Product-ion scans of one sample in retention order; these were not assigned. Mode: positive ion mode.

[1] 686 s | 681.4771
679.465; 99
677.967; 56
563.376; 62
554.373; 71
526.342; 65
497.330; 63
467.814; 75
453.295; 58
438.289; 61
429.294; 56
409.766; 56
409.271; 91
175.138; 100
117.097; 86

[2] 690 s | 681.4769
681.468; 100
679.458; 23
678.402; 14
555.372; 15
554.871; 13
554.374; 15
526.345; 11
525.860; 11
525.350; 13
497.323; 15
496.332; 14
467.311; 15
447.299; 13
117.095; 12

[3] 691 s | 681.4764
679.460; 100
613.408; 71
583.898; 54
583.402; 87
554.875; 71
525.351; 76
505.333; 66
496.336; 96
467.818; 59
467.309; 54
447.293; 59
438.289; 79
175.137; 66
117.096; 59

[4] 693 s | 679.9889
677.970; 27
677.712; 59
677.463; 81
677.409; 80
677.215; 100
676.959; 90
555.376; 26
554.880; 22
525.352; 37
468.297; 24
467.312; 28
409.269; 36
175.137; 21
117.096; 28

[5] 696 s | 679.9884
678.412; 48
677.711; 41
677.464; 100
677.413; 75
677.215; 86
676.961; 70
621.417; 21
612.416; 22
526.347; 26
496.329; 26
467.800; 20
439.281; 21
435.297; 26
380.248; 24

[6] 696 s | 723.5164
720.997; 35
679.464; 33
670.445; 38
583.396; 33
533.336; 60
380.252; 48
233.179; 50
226.955; 67
186.127; 35
175.136; 50
157.130; 48
117.096; 58
108.092; 34
87.050; 100

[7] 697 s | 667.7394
666.204; 100
665.953; 68
583.891; 26
554.367; 32
505.331; 19
496.331; 24
467.812; 27
447.293; 22
438.292; 25
417.266; 20
389.252; 22
226.954; 68
158.967; 52
117.096; 19

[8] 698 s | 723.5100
721.243; 24
709.483; 29
438.290; 29
417.255; 24
261.177; 20
216.926; 27
215.153; 24
203.131; 39
200.126; 38
186.131; 29
175.134; 29
157.126; 22
117.095; 45
87.049; 100

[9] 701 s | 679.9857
678.418; 24
677.958; 24
677.720; 41
677.464; 93
677.405; 75
677.212; 100
676.962; 63
583.396; 13
496.337; 15
467.818; 14
467.316; 19
410.760; 13
380.239; 15
226.954; 21

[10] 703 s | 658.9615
655.951; 61
612.419; 49
598.397; 60
554.355; 54
518.344; 49
487.323; 48
467.310; 61
447.300; 72
438.284; 64
226.956; 100
216.925; 81
175.135; 65
158.969; 49
117.098; 48

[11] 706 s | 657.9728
525.353; 86
496.834; 56
496.332; 96
467.308; 54
460.300; 79
447.297; 50
438.283; 64
424.272; 59
395.244; 51
380.246; 100
226.954; 93
216.926; 48
163.002; 49
158.967; 47

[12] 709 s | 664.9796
621.420; 28
612.415; 29
583.395; 39
563.379; 28
554.368; 33
525.353; 34
496.327; 40
447.287; 35
389.254; 37
380.247; 38
226.954; 100
186.126; 28
158.967; 50
87.052; 32

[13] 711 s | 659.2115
583.385; 59
563.374; 46
554.369; 60
525.348; 38
496.327; 36
482.310; 39
467.807; 36
447.295; 46
438.288; 100
380.251; 44
216.925; 63
175.135; 47
158.968; 35
90.982; 54

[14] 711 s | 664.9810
663.433; 47
662.410; 42
641.432; 47
525.347; 61
467.817; 59
467.298; 78
438.282; 63
409.764; 46
409.263; 51
389.250; 45
380.253; 91
226.954; 100
158.968; 94
90.981; 40

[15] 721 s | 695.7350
583.399; 40
576.391; 36
554.871; 32
554.363; 35
505.334; 32
467.814; 47
467.307; 39
438.293; 40
409.268; 60
371.241; 34
226.956; 100
216.925; 35
158.966; 55
117.096; 60

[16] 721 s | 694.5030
691.967; 34
691.473; 69
670.455; 53
612.407; 42
583.386; 35
563.372; 57
467.308; 41
447.289; 34
438.295; 36
409.270; 60
226.955; 100
158.968; 49
117.097; 47
81.037; 32

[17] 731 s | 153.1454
153.143; 100
151.129; 6
137.098; 6
136.104; 13
125.112; 15
124.090; 9
111.097; 7
110.089; 7
109.079; 5
98.091; 8
97.085; 5
96.086; 11

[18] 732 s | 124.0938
124.091; 100
122.100; 22
121.093; 13
120.086; 4
107.071; 8
106.072; 4
83.067; 16
80.056; 3
79.058; 3

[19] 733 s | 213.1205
213.117; 100
173.099; 12
172.093; 4
146.087; 2
145.081; 4
131.063; 2
95.012; 2

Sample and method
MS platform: impact
Study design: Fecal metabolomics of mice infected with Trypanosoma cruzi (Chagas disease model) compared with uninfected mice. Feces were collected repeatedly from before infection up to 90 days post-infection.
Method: LC-MS C18 positive ESI, maXis Impact
Run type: blank
Tags: Chagas, fecal, Trypanosoma cruzi
